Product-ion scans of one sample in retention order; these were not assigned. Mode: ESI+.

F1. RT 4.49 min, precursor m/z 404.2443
{"peak_mz": [339.214, 321.198, 292.169, 291.161, 260.173, 259.172, 245.160, 215.053, 203.158, 202.155, 146.093, 134.094, 119.081, 111.947],
 "intensity": [1295, 995, 953, 6074, 818, 1793, 3130, 850, 2322, 10000, 1140, 3533, 1793, 912]}

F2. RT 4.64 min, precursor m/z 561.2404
{"peak_mz": [561.244, 553.261, 508.487, 507.586, 507.490, 480.478, 369.187, 354.080, 334.150, 333.997, 229.147, 215.988, 125.034, 116.069],
 "intensity": [10000, 1290, 1378, 1431, 1749, 1731, 1326, 1501, 1255, 1290, 1326, 1272, 1360, 1785]}

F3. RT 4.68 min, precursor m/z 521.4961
{"peak_mz": [519.348, 498.480, 492.667, 485.449, 479.276, 451.985, 442.480, 422.485, 395.472, 361.295, 285.949, 261.163, 260.155, 119.873],
 "intensity": [2437, 8643, 2153, 2096, 2068, 2891, 3315, 2209, 3540, 2209, 2096, 2153, 10000, 2323]}

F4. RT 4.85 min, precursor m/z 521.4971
{"peak_mz": [508.967, 507.490, 501.007, 498.984, 498.479, 465.679, 451.481, 444.981, 442.474, 424.472, 333.981, 310.908, 261.159, 260.157],
 "intensity": [1262, 1514, 1309, 2003, 4070, 1278, 2808, 1436, 2083, 1278, 2429, 1230, 2603, 10000]}

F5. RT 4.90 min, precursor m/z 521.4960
{"peak_mz": [519.934, 507.482, 506.614, 498.987, 498.477, 489.476, 480.470, 451.481, 433.741, 421.072, 375.038, 292.100, 261.162, 260.159],
 "intensity": [1517, 2500, 1431, 1707, 5034, 1586, 3586, 2069, 1448, 1362, 1534, 1345, 3225, 10000]}

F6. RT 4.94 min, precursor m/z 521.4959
{"peak_mz": [509.497, 508.487, 507.490, 498.483, 449.815, 442.478, 408.137, 404.480, 376.870, 337.873, 261.160, 260.157, 259.143, 258.142],
 "intensity": [797, 891, 1730, 975, 721, 831, 645, 611, 627, 704, 2900, 10000, 764, 619]}

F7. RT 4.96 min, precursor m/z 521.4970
{"peak_mz": [507.480, 498.472, 481.312, 480.471, 451.479, 442.468, 427.451, 416.168, 386.469, 359.887, 262.167, 261.161, 260.157, 123.898],
 "intensity": [845, 749, 529, 694, 784, 1292, 509, 550, 488, 488, 598, 4055, 10000, 502]}

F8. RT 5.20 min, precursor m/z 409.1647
{"peak_mz": [409.168, 370.873, 368.871, 357.217, 352.853, 350.857, 342.253, 340.218, 339.210, 321.201, 316.843, 259.098, 253.243, 215.124],
 "intensity": [9155, 4241, 1421, 2188, 1613, 1324, 1382, 1536, 10000, 6274, 1938, 1344, 1382, 1536]}

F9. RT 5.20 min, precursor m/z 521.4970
{"peak_mz": [507.491, 498.981, 498.479, 482.474, 442.471, 395.983, 395.830, 388.865, 359.234, 340.880, 332.397, 262.164, 261.164, 260.157],
 "intensity": [1100, 876, 2465, 546, 803, 604, 620, 546, 654, 604, 662, 876, 2390, 10000]}

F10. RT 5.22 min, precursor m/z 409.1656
{"peak_mz": [409.165, 370.879, 357.219, 352.861, 340.214, 339.210, 334.852, 332.850, 322.209, 321.202, 316.844, 292.898, 274.331, 223.921],
 "intensity": [10000, 1345, 1840, 1531, 2222, 4653, 1605, 1296, 1803, 5444, 1630, 1827, 1086, 975]}

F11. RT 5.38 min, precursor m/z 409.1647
{"peak_mz": [409.166, 352.862, 349.871, 340.210, 339.213, 335.137, 332.857, 321.201, 316.843, 292.869, 265.158, 263.887, 230.921, 214.925],
 "intensity": [9565, 3660, 1897, 2546, 10000, 3035, 2576, 5420, 2576, 1924, 1870, 1951, 1843, 1870]}

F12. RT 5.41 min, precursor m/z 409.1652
{"peak_mz": [409.166, 370.875, 357.219, 352.857, 350.857, 340.218, 339.214, 334.848, 322.205, 321.200, 320.854, 314.844, 238.772, 156.957],
 "intensity": [10000, 1210, 1772, 910, 934, 1246, 3582, 1748, 1066, 3582, 934, 1030, 922, 958]}

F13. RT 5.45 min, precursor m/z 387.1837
{"peak_mz": [357.228, 352.859, 337.921, 332.124, 331.122, 316.841, 312.037, 276.067, 275.061, 261.029, 231.071, 227.036, 181.019, 175.011],
 "intensity": [821, 811, 811, 1421, 6567, 905, 789, 1074, 2336, 789, 2715, 1295, 1379, 10000]}

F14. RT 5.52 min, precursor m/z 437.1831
{"peak_mz": [437.182, 421.215, 388.841, 385.191, 378.869, 375.100, 361.273, 352.858, 350.861, 344.309, 289.729, 273.840, 261.000, 67.014],
 "intensity": [10000, 2008, 700, 989, 742, 680, 670, 721, 947, 710, 680, 700, 854, 670]}

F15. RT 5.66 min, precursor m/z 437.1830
{"peak_mz": [437.183, 388.676, 383.716, 368.864, 359.962, 343.800, 326.153, 308.816, 304.990, 303.814, 303.113, 286.858, 281.003, 257.895],
 "intensity": [10000, 319, 301, 396, 328, 337, 314, 287, 437, 287, 565, 319, 310, 364]}

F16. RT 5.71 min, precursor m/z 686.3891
{"peak_mz": [500.103, 479.799, 437.188, 274.204, 274.170, 273.196, 272.291, 272.194, 271.181, 270.178, 233.819, 193.769, 160.040],
 "intensity": [217, 217, 403, 428, 481, 2148, 388, 10000, 956, 4226, 201, 208, 214]}

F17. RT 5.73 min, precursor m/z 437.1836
{"peak_mz": [437.184, 407.988, 403.188, 378.857, 360.860, 359.113, 357.863, 303.115, 299.214, 258.184, 251.149, 200.161, 157.061, 118.991],
 "intensity": [10000, 763, 775, 1302, 988, 775, 763, 797, 786, 763, 763, 819, 797, 741]}

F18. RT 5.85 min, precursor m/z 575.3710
{"peak_mz": [520.783, 502.508, 450.545, 423.181, 385.803, 373.818, 357.231, 294.894, 290.888, 289.190, 288.187, 286.205, 244.164, 102.053],
 "intensity": [1250, 1250, 1230, 1173, 1230, 1346, 1192, 1230, 1173, 3154, 10000, 1270, 1443, 1173]}

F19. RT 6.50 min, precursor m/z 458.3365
{"peak_mz": [458.338, 404.952, 343.259, 342.255, 339.222, 299.152, 287.196, 286.193, 268.912, 246.031, 231.135, 230.134, 212.912, 172.128],
 "intensity": [1664, 1053, 2859, 9033, 1238, 1451, 3713, 10000, 1251, 1067, 1479, 5005, 1038, 2076]}

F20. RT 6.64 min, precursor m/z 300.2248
{"peak_mz": [300.224, 298.210, 245.102, 230.924, 214.112, 186.048, 185.078, 184.072, 175.059, 173.081, 172.070, 160.070, 159.064, 124.988],
 "intensity": [10000, 1334, 482, 679, 391, 626, 885, 589, 535, 910, 1404, 601, 2408, 453]}

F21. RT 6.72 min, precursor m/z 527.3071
{"peak_mz": [527.306, 509.305, 452.760, 412.191, 385.182, 382.251, 381.250, 358.187, 357.180, 315.181, 212.129, 211.124, 187.054, 169.041],
 "intensity": [10000, 1192, 894, 894, 853, 1932, 7451, 966, 3452, 1572, 1017, 6279, 1110, 2590]}

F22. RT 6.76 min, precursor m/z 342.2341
{"peak_mz": [342.234, 325.228, 324.222, 244.128, 240.151, 224.888, 200.102, 186.087, 184.070, 175.062, 172.072, 159.064, 159.035, 153.047],
 "intensity": [10000, 2136, 1534, 1476, 1476, 1534, 2524, 1709, 2681, 1611, 3767, 4583, 1378, 1805]}

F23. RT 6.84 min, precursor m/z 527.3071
{"peak_mz": [527.308, 415.231, 383.256, 382.254, 381.250, 359.187, 358.184, 357.180, 315.183, 212.127, 211.124, 187.052, 169.042, 166.998],
 "intensity": [10000, 314, 411, 1490, 6934, 457, 1284, 5576, 622, 653, 4980, 389, 972, 373]}

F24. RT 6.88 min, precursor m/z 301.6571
{"peak_mz": [299.218, 286.176, 263.104, 260.909, 248.927, 245.095, 239.061, 232.962, 230.924, 227.086, 209.079, 194.905, 188.064, 165.893],
 "intensity": [4929, 6671, 5508, 5221, 6959, 6671, 4786, 4929, 10000, 7396, 9134, 7759, 4929, 5075]}

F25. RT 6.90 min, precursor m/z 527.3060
{"peak_mz": [527.304, 525.339, 509.313, 428.838, 382.259, 381.250, 358.188, 357.178, 315.189, 270.176, 260.168, 242.146, 235.059, 211.122],
 "intensity": [10000, 2310, 2113, 1965, 2162, 7051, 1990, 3318, 5088, 2236, 2457, 2162, 1965, 3022]}

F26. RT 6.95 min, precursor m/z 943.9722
{"peak_mz": [943.974, 814.552, 802.151, 795.220, 791.634, 768.673, 727.263, 725.494, 725.221, 721.851, 710.656, 656.198, 559.675, 386.210],
 "intensity": [10000, 1006, 1028, 1116, 1050, 1028, 1182, 1116, 1072, 1182, 1292, 1094, 1400, 1292]}

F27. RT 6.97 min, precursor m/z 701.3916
{"peak_mz": [701.392, 698.423, 556.360, 555.335, 534.756, 531.267, 503.235, 422.154, 419.918, 410.283, 409.280, 388.892, 315.097, 312.346],
 "intensity": [10000, 393, 438, 595, 370, 455, 1100, 410, 416, 775, 2026, 370, 904, 404]}

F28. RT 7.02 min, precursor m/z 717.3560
{"peak_mz": [717.359, 715.369, 571.300, 538.217, 537.205, 519.200, 518.280, 409.164, 391.153, 345.155, 331.139, 317.117, 316.222, 263.036],
 "intensity": [10000, 2393, 1829, 1783, 5688, 1580, 1580, 3340, 2822, 1580, 2957, 3025, 2145, 1829]}

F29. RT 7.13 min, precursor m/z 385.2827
{"peak_mz": [385.282, 374.872, 346.842, 332.846, 328.834, 326.688, 304.838, 300.858, 296.194, 278.841, 268.166, 231.099, 213.080, 187.070],
 "intensity": [10000, 1137, 1167, 1019, 901, 901, 945, 1005, 872, 872, 1093, 945, 1847, 901]}

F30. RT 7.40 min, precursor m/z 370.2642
{"peak_mz": [370.264, 368.418, 359.223, 323.800, 305.821, 295.144, 284.196, 282.880, 255.868, 244.144, 240.111, 170.001, 156.173, 133.059],
 "intensity": [10000, 1982, 1394, 1635, 1743, 1416, 1372, 1482, 1329, 1503, 1372, 1416, 1329, 1394]}

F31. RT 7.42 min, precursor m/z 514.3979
{"peak_mz": [514.392, 475.413, 454.794, 402.272, 399.326, 398.315, 392.836, 343.259, 342.257, 334.125, 286.195, 273.035, 230.133, 172.133],
 "intensity": [2335, 923, 884, 1174, 1940, 3496, 1425, 2163, 10000, 910, 2058, 884, 1570, 963]}

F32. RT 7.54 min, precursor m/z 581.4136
{"peak_mz": [543.990, 494.691, 461.154, 407.204, 397.807, 370.771, 312.260, 311.244, 304.202, 303.199, 302.200, 287.014, 269.001, 216.233],
 "intensity": [1666, 1738, 1714, 1643, 1548, 1548, 1500, 1761, 2333, 6309, 10000, 1833, 2214, 1881]}

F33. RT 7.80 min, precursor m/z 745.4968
{"peak_mz": [625.453, 607.448, 461.264, 434.241, 433.235, 416.228, 415.226, 413.259, 388.236, 387.233, 370.868, 369.223, 313.200, 295.186],
 "intensity": [1517, 1185, 746, 533, 1127, 3386, 10000, 724, 699, 2007, 473, 2219, 988, 908]}

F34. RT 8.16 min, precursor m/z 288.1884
{"peak_mz": [288.188, 286.175, 263.064, 202.077, 200.063, 188.065, 187.053, 186.050, 184.069, 175.058, 165.829, 153.129, 147.064, 146.054],
 "intensity": [10000, 1157, 304, 411, 527, 960, 884, 2585, 322, 6528, 335, 362, 518, 715]}

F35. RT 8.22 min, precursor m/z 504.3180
{"peak_mz": [504.314, 502.309, 444.294, 414.844, 392.198, 390.172, 338.378, 332.176, 254.135, 252.115, 237.125, 236.122, 218.106, 190.114],
 "intensity": [10000, 1510, 2070, 965, 2014, 1091, 1063, 1986, 1609, 2168, 1049, 2700, 1804, 1553]}

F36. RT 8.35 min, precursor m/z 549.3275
{"peak_mz": [549.328, 547.363, 491.311, 490.309, 489.306, 437.202, 378.190, 377.184, 331.207, 313.198, 295.186, 276.152, 257.240, 225.070],
 "intensity": [10000, 465, 436, 1164, 3772, 2588, 494, 3062, 749, 1527, 1208, 471, 545, 1284]}

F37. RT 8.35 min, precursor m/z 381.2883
{"peak_mz": [360.237, 359.237, 332.209, 331.208, 317.192, 314.198, 313.199, 297.203, 296.193, 295.191, 256.304, 243.128, 234.178, 109.066],
 "intensity": [1381, 1915, 1473, 10000, 1824, 3591, 6245, 1970, 1786, 4163, 1326, 1307, 1234, 1455]}

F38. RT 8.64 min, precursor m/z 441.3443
{"peak_mz": [441.342, 406.150, 403.704, 359.235, 354.002, 341.221, 323.220, 310.192, 220.930, 220.188, 205.128, 204.957, 125.132, 112.987],
 "intensity": [10000, 944, 836, 1703, 867, 1641, 2507, 805, 1332, 1099, 913, 805, 805, 1826]}

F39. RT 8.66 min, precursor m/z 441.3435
{"peak_mz": [441.344, 438.839, 341.260, 341.225, 337.087, 329.090, 323.218, 270.124, 260.155, 245.158, 229.053, 204.775, 194.068, 133.062],
 "intensity": [10000, 762, 815, 1270, 842, 722, 1243, 749, 722, 922, 869, 762, 829, 883]}

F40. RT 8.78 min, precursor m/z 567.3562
{"peak_mz": [567.361, 390.843, 330.174, 329.169, 328.157, 327.152, 314.197, 280.187, 279.187, 278.172, 277.172, 267.104, 226.947, 90.976],
 "intensity": [804, 1201, 729, 2520, 621, 6792, 630, 762, 2319, 2891, 10000, 654, 895, 597]}

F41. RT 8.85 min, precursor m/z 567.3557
{"peak_mz": [505.353, 504.351, 483.377, 482.369, 392.232, 370.241, 329.162, 328.151, 327.151, 288.184, 278.176, 277.170, 158.956, 74.962],
 "intensity": [1642, 1550, 1140, 1475, 2766, 1475, 2173, 2279, 9375, 1581, 2446, 10000, 1550, 1064]}

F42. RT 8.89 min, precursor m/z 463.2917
{"peak_mz": [463.289, 444.268, 407.241, 351.167, 286.178, 198.071, 194.925, 157.102, 157.080, 157.045, 148.842, 141.050, 132.981, 107.068],
 "intensity": [10000, 762, 812, 3862, 850, 712, 787, 775, 712, 725, 775, 850, 825, 762]}

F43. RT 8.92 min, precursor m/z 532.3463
{"peak_mz": [532.342, 530.461, 484.113, 465.310, 464.292, 464.123, 463.289, 452.507, 365.679, 321.211, 195.170, 186.081, 144.069, 134.092],
 "intensity": [10000, 1016, 1193, 884, 2798, 972, 1974, 1134, 957, 943, 987, 884, 869, 1119]}

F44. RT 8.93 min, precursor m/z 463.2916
{"peak_mz": [463.291, 461.312, 407.233, 353.181, 351.169, 349.198, 327.222, 323.182, 293.168, 278.106, 175.025, 157.045, 141.051, 121.024],
 "intensity": [10000, 1217, 1310, 1202, 4993, 1017, 894, 986, 925, 940, 1017, 1433, 3020, 925]}

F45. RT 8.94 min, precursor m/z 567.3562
{"peak_mz": [565.294, 532.339, 386.194, 330.179, 329.160, 327.153, 304.095, 288.188, 286.166, 279.183, 277.169, 236.901, 226.945, 158.957],
 "intensity": [1910, 1832, 1228, 1267, 3821, 6274, 1326, 1598, 1267, 1462, 10000, 1267, 5068, 1617]}

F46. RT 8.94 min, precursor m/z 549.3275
{"peak_mz": [549.322, 547.365, 546.363, 489.308, 437.207, 378.200, 377.183, 345.198, 225.071, 201.071, 185.077, 183.061, 165.051, 113.095],
 "intensity": [10000, 3689, 6680, 3787, 3203, 1301, 2485, 1844, 2544, 1476, 1572, 6001, 2078, 1398]}

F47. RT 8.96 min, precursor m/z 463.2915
{"peak_mz": [463.291, 352.173, 351.171, 329.233, 288.204, 273.081, 263.035, 242.884, 233.144, 217.047, 188.168, 182.998, 129.987, 128.946],
 "intensity": [10000, 3718, 3499, 2106, 951, 1069, 968, 1138, 968, 968, 951, 1069, 951, 1019]}

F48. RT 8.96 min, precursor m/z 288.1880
{"peak_mz": [288.188, 286.170, 232.871, 202.076, 200.062, 189.074, 188.063, 187.060, 186.049, 176.064, 175.058, 160.068, 147.062, 146.055],
 "intensity": [10000, 1304, 401, 418, 724, 969, 1382, 501, 1432, 836, 5049, 423, 563, 1036]}

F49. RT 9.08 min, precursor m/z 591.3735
{"peak_mz": [591.372, 525.118, 524.243, 519.336, 490.304, 480.249, 479.246, 478.684, 476.941, 461.259, 461.222, 450.668, 344.837, 135.100],
 "intensity": [10000, 463, 463, 504, 454, 488, 1892, 454, 512, 471, 463, 612, 504, 620]}

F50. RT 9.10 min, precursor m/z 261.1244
{"peak_mz": [261.126, 247.143, 242.912, 217.112, 190.080, 188.060, 177.065, 176.062, 175.058, 147.061, 146.965, 146.058, 114.034, 73.005],
 "intensity": [1279, 651, 767, 803, 826, 1372, 698, 1976, 10000, 1058, 721, 721, 732, 803]}

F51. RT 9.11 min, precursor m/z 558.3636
{"peak_mz": [558.362, 500.365, 449.261, 448.257, 447.244, 446.241, 390.179, 388.236, 386.226, 334.123, 234.108, 207.133, 190.118, 121.065],
 "intensity": [10000, 1747, 910, 1381, 1328, 3420, 973, 1077, 1193, 2427, 1077, 1298, 816, 826]}

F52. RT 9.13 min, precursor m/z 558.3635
{"peak_mz": [558.363, 501.369, 500.355, 499.344, 448.261, 446.237, 388.235, 305.167, 304.150, 272.197, 254.131, 220.921, 208.128, 197.075],
 "intensity": [10000, 2260, 2249, 1323, 3044, 4988, 3455, 1252, 1124, 1277, 2142, 1346, 1241, 1604]}

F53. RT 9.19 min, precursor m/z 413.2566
{"peak_mz": [413.255, 322.853, 302.139, 301.135, 300.878, 265.242, 244.128, 237.143, 215.135, 190.011, 189.010, 171.000, 155.015, 141.956],
 "intensity": [10000, 1537, 5176, 9756, 2479, 1617, 1725, 1671, 1510, 2021, 6333, 6201, 1805, 1510]}

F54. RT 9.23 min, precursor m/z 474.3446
{"peak_mz": [474.345, 472.326, 417.285, 365.184, 363.226, 362.223, 361.182, 353.112, 273.775, 250.096, 240.990, 222.990, 171.059, 153.049],
 "intensity": [10000, 645, 616, 1389, 588, 6299, 681, 723, 468, 985, 758, 468, 2112, 1432]}

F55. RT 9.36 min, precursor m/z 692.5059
{"peak_mz": [690.461, 689.496, 553.493, 552.493, 551.490, 551.401, 313.263, 282.271, 240.236, 239.228, 226.944, 158.959, 137.127, 129.991],
 "intensity": [272, 375, 1196, 3201, 10000, 292, 554, 560, 347, 512, 822, 598, 254, 254]}

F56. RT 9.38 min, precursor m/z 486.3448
{"peak_mz": [486.343, 430.702, 390.097, 383.673, 376.229, 375.222, 374.221, 340.180, 321.275, 262.096, 192.233, 165.020, 133.898],
 "intensity": [10000, 179, 174, 168, 190, 1737, 8198, 179, 165, 839, 168, 179, 281]}

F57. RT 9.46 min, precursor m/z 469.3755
{"peak_mz": [469.376, 467.548, 467.361, 467.294, 467.260, 462.983, 414.296, 302.180, 255.114, 240.191, 238.121, 208.943, 188.067, 121.065],
 "intensity": [10000, 728, 728, 781, 820, 754, 728, 714, 767, 741, 741, 939, 952, 728]}

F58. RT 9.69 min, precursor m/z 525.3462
{"peak_mz": [525.345, 523.356, 315.172, 314.175, 313.173, 312.162, 287.137, 286.146, 285.143, 284.137, 264.196, 263.194, 235.160],
 "intensity": [3066, 211, 603, 1508, 9111, 420, 693, 1650, 10000, 799, 352, 765, 528]}

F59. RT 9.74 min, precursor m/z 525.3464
{"peak_mz": [525.343, 319.210, 315.165, 314.178, 313.173, 307.825, 287.141, 286.142, 285.142, 284.138, 270.180, 263.194, 235.158, 154.179],
 "intensity": [6230, 872, 1505, 3250, 7539, 914, 914, 3149, 10000, 1350, 914, 1462, 3376, 956]}

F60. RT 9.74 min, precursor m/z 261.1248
{"peak_mz": [261.125, 239.163, 226.011, 214.115, 198.029, 192.065, 188.065, 176.064, 175.058, 174.888, 159.060, 147.065, 115.053, 58.052],
 "intensity": [3105, 1438, 1438, 1415, 1393, 1393, 3311, 2625, 10000, 1507, 1301, 3059, 1370, 1415]}

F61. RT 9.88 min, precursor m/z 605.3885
{"peak_mz": [605.389, 603.428, 602.425, 545.361, 494.272, 493.265, 491.304, 490.301, 433.248, 299.146, 226.943, 225.070, 179.063, 158.957],
 "intensity": [10000, 3411, 6147, 1022, 784, 599, 707, 767, 457, 668, 479, 2590, 427, 453]}

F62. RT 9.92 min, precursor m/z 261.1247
{"peak_mz": [261.126, 259.117, 245.112, 189.079, 188.065, 177.105, 176.061, 175.057, 158.056, 147.063, 142.058, 83.086, 64.952, 64.054],
 "intensity": [1896, 1320, 1353, 1252, 2893, 710, 1486, 10000, 621, 1396, 632, 710, 743, 698]}

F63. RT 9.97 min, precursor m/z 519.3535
{"peak_mz": [519.353, 517.366, 476.559, 464.293, 427.834, 424.073, 409.255, 408.228, 407.231, 381.899, 295.106, 286.168, 207.173, 197.056],
 "intensity": [10000, 629, 567, 560, 442, 518, 995, 1257, 3877, 428, 539, 449, 712, 435]}

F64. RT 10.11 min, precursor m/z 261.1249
{"peak_mz": [261.126, 248.118, 216.093, 208.044, 189.069, 188.061, 176.060, 175.058, 162.054, 158.053, 148.071, 146.054, 109.909, 69.917],
 "intensity": [1877, 944, 649, 685, 661, 2255, 1523, 10000, 779, 649, 767, 1417, 732, 626]}

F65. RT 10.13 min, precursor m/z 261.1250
{"peak_mz": [261.125, 251.751, 246.125, 237.051, 202.159, 188.065, 176.064, 175.058, 173.107, 162.045, 147.064, 128.075, 107.081, 106.972],
 "intensity": [3863, 1084, 996, 961, 1066, 3740, 2044, 10000, 1293, 996, 2412, 944, 944, 996]}

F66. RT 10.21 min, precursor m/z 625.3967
{"peak_mz": [625.394, 386.190, 385.193, 336.214, 335.212, 330.879, 313.171, 286.905, 227.956, 226.942, 197.950, 189.077, 147.088, 96.894],
 "intensity": [2463, 1038, 3367, 3376, 10000, 621, 1300, 670, 650, 941, 621, 602, 679, 698]}

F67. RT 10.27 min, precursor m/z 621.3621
{"peak_mz": [556.383, 555.376, 554.380, 553.375, 315.170, 314.176, 313.174, 263.189, 105.000],
 "intensity": [363, 669, 2771, 7065, 402, 1774, 10000, 822, 262]}

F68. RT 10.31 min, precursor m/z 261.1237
{"peak_mz": [261.126, 189.076, 188.066, 186.048, 176.065, 175.057, 174.050, 172.069, 158.058, 153.092, 148.069, 147.065, 146.057, 120.076],
 "intensity": [869, 1350, 986, 646, 1831, 10000, 739, 657, 610, 681, 716, 1597, 1174, 951]}

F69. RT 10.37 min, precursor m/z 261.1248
{"peak_mz": [261.123, 249.139, 248.148, 248.125, 247.134, 234.114, 214.115, 176.059, 175.056, 165.064, 147.063, 146.056, 132.111, 102.854],
 "intensity": [2993, 1965, 1407, 3817, 1116, 1317, 1228, 1384, 10000, 1250, 2077, 2232, 1496, 1228]}

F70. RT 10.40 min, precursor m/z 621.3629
{"peak_mz": [621.366, 619.055, 555.374, 554.382, 553.377, 476.094, 315.171, 314.178, 313.172, 263.189, 257.075, 146.122, 129.996, 48.954],
 "intensity": [411, 355, 636, 2588, 6865, 411, 704, 1908, 10000, 1306, 338, 349, 417, 343]}

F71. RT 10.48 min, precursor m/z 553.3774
{"peak_mz": [553.375, 551.347, 315.171, 314.176, 313.174, 263.191],
 "intensity": [2480, 238, 1022, 1957, 10000, 936]}

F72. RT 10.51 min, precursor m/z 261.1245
{"peak_mz": [261.123, 248.126, 247.127, 222.126, 188.065, 175.968, 175.059, 174.050, 172.895, 148.063, 147.063, 146.051, 130.066, 119.945],
 "intensity": [5846, 1689, 1113, 1113, 4353, 1113, 10000, 1233, 1212, 1153, 1710, 1392, 1153, 1212]}

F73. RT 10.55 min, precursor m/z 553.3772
{"peak_mz": [553.377, 551.354, 550.622, 534.558, 315.175, 314.176, 313.173, 263.191, 212.068],
 "intensity": [2009, 252, 222, 216, 637, 1670, 10000, 1012, 228]}

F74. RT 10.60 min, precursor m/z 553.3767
{"peak_mz": [553.377, 551.346, 551.289, 315.168, 314.176, 313.173, 312.166, 305.084, 299.795, 263.189, 258.934, 246.890, 226.947, 216.916],
 "intensity": [2194, 280, 275, 884, 1381, 10000, 356, 356, 311, 1029, 280, 302, 433, 275]}

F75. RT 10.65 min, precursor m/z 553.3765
{"peak_mz": [553.379, 486.300, 423.316, 385.362, 363.879, 315.173, 314.176, 313.173, 312.169, 263.189, 226.946, 226.765, 158.960, 148.854],
 "intensity": [2954, 446, 523, 500, 446, 1892, 2869, 10000, 562, 1161, 546, 523, 785, 592]}

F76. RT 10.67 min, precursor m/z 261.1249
{"peak_mz": [261.122, 245.116, 234.105, 218.095, 190.085, 189.088, 188.064, 176.061, 175.058, 147.066, 146.062, 142.835, 119.132, 86.869],
 "intensity": [2820, 1156, 1075, 1501, 1359, 1075, 1400, 4543, 10000, 1866, 1237, 1156, 1156, 1217]}

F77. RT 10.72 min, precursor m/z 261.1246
{"peak_mz": [246.109, 233.211, 222.114, 202.083, 188.063, 176.060, 175.058, 174.048, 171.111, 161.801, 149.953, 147.067, 122.096, 75.078],
 "intensity": [1729, 1761, 1855, 1887, 3553, 3145, 10000, 2076, 1793, 1698, 1635, 5784, 1887, 1761]}

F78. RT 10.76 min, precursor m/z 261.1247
{"peak_mz": [261.122, 248.128, 214.153, 200.102, 189.075, 188.069, 176.064, 175.057, 147.062, 146.056, 133.045, 126.941, 70.987, 54.977],
 "intensity": [3918, 1306, 1178, 1906, 1520, 2505, 1221, 10000, 2227, 2078, 1285, 1157, 1306, 1414]}

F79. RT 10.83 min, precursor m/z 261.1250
{"peak_mz": [261.124, 249.151, 245.092, 242.105, 220.779, 190.134, 190.076, 189.070, 188.065, 175.058, 147.063, 146.057, 130.857, 83.046],
 "intensity": [4900, 1216, 1343, 1324, 1143, 1053, 1053, 1053, 3123, 10000, 1742, 1470, 1125, 1089]}

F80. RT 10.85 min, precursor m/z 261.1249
{"peak_mz": [261.124, 247.116, 247.097, 246.105, 245.109, 202.079, 191.085, 186.051, 176.064, 175.059, 147.064, 146.054, 91.056, 51.898],
 "intensity": [5928, 1133, 2179, 1133, 1155, 1242, 1307, 1111, 2222, 10000, 3115, 1285, 1307, 1569]}

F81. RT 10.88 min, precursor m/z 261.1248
{"peak_mz": [261.123, 247.127, 234.098, 232.116, 231.913, 193.944, 190.082, 188.065, 176.061, 175.058, 147.066, 146.057, 124.162, 116.041],
 "intensity": [4532, 1155, 1395, 1198, 1155, 1525, 1350, 3006, 2244, 10000, 1655, 1220, 1720, 1111]}

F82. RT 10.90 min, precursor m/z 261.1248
{"peak_mz": [261.123, 247.121, 245.115, 218.145, 189.073, 188.066, 176.059, 175.057, 147.063, 146.047, 133.937, 132.043, 130.064, 59.961],
 "intensity": [3967, 1810, 2598, 1461, 1484, 3621, 1554, 10000, 1345, 1276, 1438, 1322, 1276, 1345]}

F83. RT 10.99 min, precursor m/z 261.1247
{"peak_mz": [261.127, 248.127, 246.128, 245.122, 233.103, 228.124, 188.070, 176.063, 175.059, 172.095, 147.073, 146.057, 110.015, 50.992],
 "intensity": [2529, 1008, 991, 1316, 1111, 991, 1162, 4050, 10000, 1094, 1230, 1470, 974, 1094]}

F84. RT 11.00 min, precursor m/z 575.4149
{"peak_mz": [575.415, 562.517, 533.010, 465.296, 464.293, 463.293, 431.734, 427.842, 420.163, 351.168, 334.867, 333.159, 207.167, 129.985],
 "intensity": [10000, 202, 202, 231, 701, 2278, 196, 231, 196, 449, 196, 206, 243, 196]}

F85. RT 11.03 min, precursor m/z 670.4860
{"peak_mz": [670.486, 668.607, 668.468, 668.407, 651.839, 559.365, 558.364, 362.918, 327.214, 292.243, 283.257, 265.954, 226.946, 158.959],
 "intensity": [10000, 1012, 732, 1012, 699, 678, 1926, 894, 678, 678, 1195, 1906, 3306, 926]}

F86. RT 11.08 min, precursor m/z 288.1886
{"peak_mz": [288.188, 286.172, 256.132, 214.928, 201.074, 189.070, 188.065, 187.052, 186.051, 176.061, 175.057, 161.048, 147.061, 86.083],
 "intensity": [10000, 1636, 724, 714, 1108, 1372, 2537, 1065, 3127, 1306, 3018, 681, 889, 790]}

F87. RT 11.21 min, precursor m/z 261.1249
{"peak_mz": [261.125, 248.126, 238.269, 189.074, 188.065, 176.061, 175.058, 172.069, 162.048, 147.063, 146.057, 119.069, 93.935, 46.899],
 "intensity": [2412, 1359, 1405, 2693, 3467, 2435, 10000, 1451, 1382, 2249, 1920, 1288, 1382, 1733]}

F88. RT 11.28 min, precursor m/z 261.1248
{"peak_mz": [261.124, 259.133, 234.107, 233.102, 231.102, 230.108, 188.064, 176.064, 175.056, 148.069, 147.061, 146.056, 136.161, 59.907],
 "intensity": [4741, 1393, 1483, 1573, 1438, 1528, 2112, 2405, 10000, 1326, 1978, 1932, 1326, 1393]}

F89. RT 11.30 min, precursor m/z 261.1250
{"peak_mz": [261.124, 259.093, 248.123, 242.144, 189.069, 188.067, 186.923, 176.061, 175.180, 175.059, 164.961, 162.048, 147.063, 130.066],
 "intensity": [3863, 2044, 2386, 1648, 1533, 1562, 1675, 2755, 1619, 10000, 1932, 1847, 2129, 1590]}

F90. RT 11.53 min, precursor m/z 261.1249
{"peak_mz": [261.123, 259.121, 248.120, 226.927, 222.105, 200.806, 188.064, 176.063, 175.058, 174.053, 158.056, 147.060, 146.061, 65.951],
 "intensity": [4607, 1075, 1160, 956, 1041, 1177, 1912, 1963, 10000, 1177, 1092, 1895, 1075, 1007]}

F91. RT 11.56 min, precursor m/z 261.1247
{"peak_mz": [261.124, 248.122, 246.126, 245.102, 189.070, 176.066, 175.058, 162.019, 148.076, 147.062, 117.074, 93.881, 93.062, 86.950],
 "intensity": [2478, 1194, 963, 1052, 1604, 1765, 10000, 927, 945, 927, 927, 945, 980, 873]}

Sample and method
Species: Pseudomonas aeruginosa
Acquired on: maXis
Study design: Crude extracts of Pseudomonas aeruginosa clinical isolates were profiled by LC-MS, with PAO1 reference strain runs and blanks included.
Method: maXis
Extract: crude extract
Strain: clinical isolate
Data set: Pseudomonas aeruginosa clinic isolates crude extraction Dataset
